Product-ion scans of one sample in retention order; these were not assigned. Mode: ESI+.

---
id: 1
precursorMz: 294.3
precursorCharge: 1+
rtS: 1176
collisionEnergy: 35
mz_array: [249.1,250.1,166.1]
intensity_array: [999,94,73]

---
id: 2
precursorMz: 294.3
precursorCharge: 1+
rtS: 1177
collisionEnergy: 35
mz_array: [249.1,166.0,250.1]
intensity_array: [999,118,99]

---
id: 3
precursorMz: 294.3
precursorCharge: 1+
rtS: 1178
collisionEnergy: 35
mz_array: [249.0,166.1,250.1,120.1]
intensity_array: [999,155,99,48]

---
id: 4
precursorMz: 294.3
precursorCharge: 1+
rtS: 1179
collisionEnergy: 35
mz_array: [249.0,166.1,250.2,120.0]
intensity_array: [999,209,116,55]

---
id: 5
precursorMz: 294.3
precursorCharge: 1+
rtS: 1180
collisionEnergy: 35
mz_array: [249.0,166.1,250.0,120.1]
intensity_array: [999,325,112,77]

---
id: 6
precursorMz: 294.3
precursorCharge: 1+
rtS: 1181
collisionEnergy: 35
mz_array: [249.0,166.1,120.1,250.1]
intensity_array: [999,412,108,107]

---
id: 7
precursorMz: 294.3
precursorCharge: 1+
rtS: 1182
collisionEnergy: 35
mz_array: [249.0,166.1,120.0,250.1]
intensity_array: [999,543,132,110]

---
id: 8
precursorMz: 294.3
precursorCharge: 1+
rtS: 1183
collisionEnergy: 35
mz_array: [249.0,166.1,120.0,250.2,278.3]
intensity_array: [999,676,167,113,59]

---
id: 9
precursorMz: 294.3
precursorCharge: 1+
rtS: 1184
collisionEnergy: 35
mz_array: [249.1,166.1,120.0,250.1,278.1]
intensity_array: [999,828,192,147,61]

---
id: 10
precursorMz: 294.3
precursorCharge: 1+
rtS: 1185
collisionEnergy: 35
mz_array: [166.0,249.0,120.1,250.0,278.1]
intensity_array: [999,929,253,122,70]

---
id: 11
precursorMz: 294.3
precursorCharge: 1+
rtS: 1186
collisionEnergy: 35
mz_array: [166.1,249.1,120.0,250.1,278.2]
intensity_array: [999,743,259,98,86]

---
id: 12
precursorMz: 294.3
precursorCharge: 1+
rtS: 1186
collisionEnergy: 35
mz_array: [166.0,249.1,120.2,250.0,278.1]
intensity_array: [999,653,215,75,67]

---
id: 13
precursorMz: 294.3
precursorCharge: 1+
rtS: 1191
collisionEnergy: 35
mz_array: [249.1,166.1,120.0,250.1,278.2]
intensity_array: [999,883,198,94,54]

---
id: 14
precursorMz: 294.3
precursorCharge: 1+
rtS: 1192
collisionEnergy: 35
mz_array: [249.1,166.1,120.1,250.2,278.2]
intensity_array: [999,730,143,122,58]

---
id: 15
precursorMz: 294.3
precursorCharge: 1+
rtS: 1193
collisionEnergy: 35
mz_array: [249.0,166.1,250.0,120.2,278.2]
intensity_array: [999,541,119,108,45]

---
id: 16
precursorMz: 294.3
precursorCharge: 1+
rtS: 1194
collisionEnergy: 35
mz_array: [249.1,166.1,250.2,120.1]
intensity_array: [999,353,94,79]

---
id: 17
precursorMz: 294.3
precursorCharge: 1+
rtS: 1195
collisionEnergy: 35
mz_array: [249.1,166.1,250.2,120.0]
intensity_array: [999,226,97,49]

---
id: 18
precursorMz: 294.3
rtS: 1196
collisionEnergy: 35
mz_array: [249.1,166.1,250.2,120.1]
intensity_array: [999,135,102,49]

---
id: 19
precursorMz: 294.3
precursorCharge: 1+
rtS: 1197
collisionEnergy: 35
mz_array: [249.1,250.1,166.0]
intensity_array: [999,105,97]

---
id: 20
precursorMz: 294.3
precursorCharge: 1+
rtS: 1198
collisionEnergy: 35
mz_array: [249.1,250.0,166.1]
intensity_array: [999,102,74]

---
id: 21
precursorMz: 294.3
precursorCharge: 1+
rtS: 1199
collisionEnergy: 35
mz_array: [249.1,250.1,166.1]
intensity_array: [999,100,42]

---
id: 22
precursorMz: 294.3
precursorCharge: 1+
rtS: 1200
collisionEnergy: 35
mz_array: [249.0,250.1,166.1]
intensity_array: [999,109,40]

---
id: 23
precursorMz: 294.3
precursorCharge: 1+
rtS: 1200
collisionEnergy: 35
mz_array: [249.1,250.0]
intensity_array: [999,98]

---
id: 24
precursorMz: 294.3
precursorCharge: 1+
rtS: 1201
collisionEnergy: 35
mz_array: [249.0,250.1]
intensity_array: [999,101]

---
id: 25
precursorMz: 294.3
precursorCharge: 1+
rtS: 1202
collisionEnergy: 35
mz_array: [249.0,250.1]
intensity_array: [999,93]

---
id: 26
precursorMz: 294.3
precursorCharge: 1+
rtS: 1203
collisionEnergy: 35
mz_array: [249.0,250.1]
intensity_array: [999,96]

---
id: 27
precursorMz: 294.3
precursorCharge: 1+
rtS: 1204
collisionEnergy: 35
mz_array: [249.1,250.1]
intensity_array: [999,94]

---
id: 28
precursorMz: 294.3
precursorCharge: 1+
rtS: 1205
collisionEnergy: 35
mz_array: [249.0,250.1]
intensity_array: [999,106]

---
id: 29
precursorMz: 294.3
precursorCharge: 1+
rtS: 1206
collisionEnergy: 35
mz_array: [249.0,250.1]
intensity_array: [999,103]

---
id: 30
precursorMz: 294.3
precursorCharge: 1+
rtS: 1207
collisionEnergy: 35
mz_array: [249.1,250.1]
intensity_array: [999,102]

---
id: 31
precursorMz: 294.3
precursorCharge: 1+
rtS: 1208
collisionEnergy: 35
mz_array: [249.0,250.1]
intensity_array: [999,86]

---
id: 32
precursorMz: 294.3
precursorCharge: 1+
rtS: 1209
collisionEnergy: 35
mz_array: [249.0,250.0]
intensity_array: [999,88]

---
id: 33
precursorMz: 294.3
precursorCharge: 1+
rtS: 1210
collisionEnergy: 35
mz_array: [249.1,250.1]
intensity_array: [999,91]

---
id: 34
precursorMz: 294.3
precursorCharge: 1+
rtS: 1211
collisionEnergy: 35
mz_array: [249.1,250.1]
intensity_array: [999,90]

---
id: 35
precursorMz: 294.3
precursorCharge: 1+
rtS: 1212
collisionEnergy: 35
mz_array: [249.0,250.0]
intensity_array: [999,76]

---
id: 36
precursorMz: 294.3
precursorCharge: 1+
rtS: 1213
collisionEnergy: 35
mz_array: [249.0,250.1]
intensity_array: [999,97]

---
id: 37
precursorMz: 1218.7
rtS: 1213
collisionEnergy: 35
mz_array: [1143.5,1199.6,1176.8,1176.2,1202.1,964.0,1197.1,835.2,1191.9,1173.5,1174.5,1131.8,1140.5,1043.6,1189.7,735.8]
intensity_array: [999,819,714,670,545,451,365,308,264,260,171,170,151,150,134,126]

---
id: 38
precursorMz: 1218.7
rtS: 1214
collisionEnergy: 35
mz_array: [1143.5,1176.6,1202.0,1199.4,1200.0,1173.4,1131.7,1197.0,963.9,1144.2,1140.3,1191.6,1192.4,1043.5,926.2,1174.3,835.3]
intensity_array: [999,852,629,414,353,289,262,247,232,219,208,153,128,125,110,99,94]

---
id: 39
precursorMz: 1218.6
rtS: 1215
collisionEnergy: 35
mz_array: [1176.6,1199.7,1143.3,1144.0,963.9,1131.8,1202.0,835.1,1197.1,1140.5,1196.3,736.1,1200.8,1112.4,1202.7,1189.6,1194.9]
intensity_array: [999,762,485,370,231,218,205,174,152,151,130,127,112,111,105,100,96]

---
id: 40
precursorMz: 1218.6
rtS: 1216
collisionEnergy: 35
mz_array: [1176.5,1143.4,1202.1,1199.3,964.0,1140.1,1201.1,1200.2,1197.5,1173.6,1141.1,1174.2,926.0,835.0,736.1,1093.0]
intensity_array: [999,687,377,345,256,212,193,159,156,154,147,143,140,134,133,109]

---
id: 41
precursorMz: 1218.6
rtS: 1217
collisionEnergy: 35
mz_array: [1176.4,1143.5,1202.4,1199.5,1131.7,1140.2,835.2,1197.0,1173.7,1141.1,777.7,963.9,1200.3,736.1,964.8,1190.2]
intensity_array: [999,720,578,524,220,170,157,156,134,127,119,106,100,100,98,94]

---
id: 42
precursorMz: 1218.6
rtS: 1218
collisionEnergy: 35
mz_array: [1199.6,1143.1,1202.2,1176.3,1143.9,1176.9,1140.2,736.2,964.0,1192.6,1173.5,1043.5,1197.3,1131.5,835.3,1170.4,964.9]
intensity_array: [999,650,484,479,343,276,210,189,173,153,152,127,126,124,117,103,103]

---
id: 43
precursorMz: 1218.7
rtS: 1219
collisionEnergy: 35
mz_array: [1176.4,1143.6,1202.2,1199.4,1200.0,1140.6,1197.1,963.8,835.1,1143.0,1144.3,1173.8,1159.9,1177.6,1170.0,1192.3]
intensity_array: [999,734,649,469,318,265,258,222,158,154,148,144,137,124,119,104]

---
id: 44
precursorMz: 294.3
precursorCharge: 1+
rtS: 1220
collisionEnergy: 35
mz_array: [249.0,250.1]
intensity_array: [999,103]

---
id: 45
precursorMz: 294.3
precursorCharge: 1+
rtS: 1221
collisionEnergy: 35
mz_array: [249.1,250.1]
intensity_array: [999,96]

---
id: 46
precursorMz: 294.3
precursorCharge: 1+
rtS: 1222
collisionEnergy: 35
mz_array: [249.0,250.1]
intensity_array: [999,91]

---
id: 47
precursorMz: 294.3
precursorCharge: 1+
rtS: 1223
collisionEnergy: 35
mz_array: [249.1,250.1]
intensity_array: [999,74]

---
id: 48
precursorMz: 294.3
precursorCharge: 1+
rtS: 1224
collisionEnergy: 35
mz_array: [249.1,250.2]
intensity_array: [999,87]

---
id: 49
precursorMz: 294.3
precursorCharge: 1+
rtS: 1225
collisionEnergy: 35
mz_array: [249.1,250.2]
intensity_array: [999,88]

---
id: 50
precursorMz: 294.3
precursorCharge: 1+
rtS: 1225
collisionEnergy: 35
mz_array: [249.1,250.0]
intensity_array: [999,95]

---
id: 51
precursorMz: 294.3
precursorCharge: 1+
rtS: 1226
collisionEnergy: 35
mz_array: [249.0,250.1]
intensity_array: [999,92]

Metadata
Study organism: Arabidopsis thaliana
Mass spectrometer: LTQ-FT (Thermo Fisher Scientific)
Sample: tissue: culture cell; ecotype: T87; organism: Arabidopsis thaliana
Study: Arabidopsis thaliana T87 culture cell metabolite analysis
Accession: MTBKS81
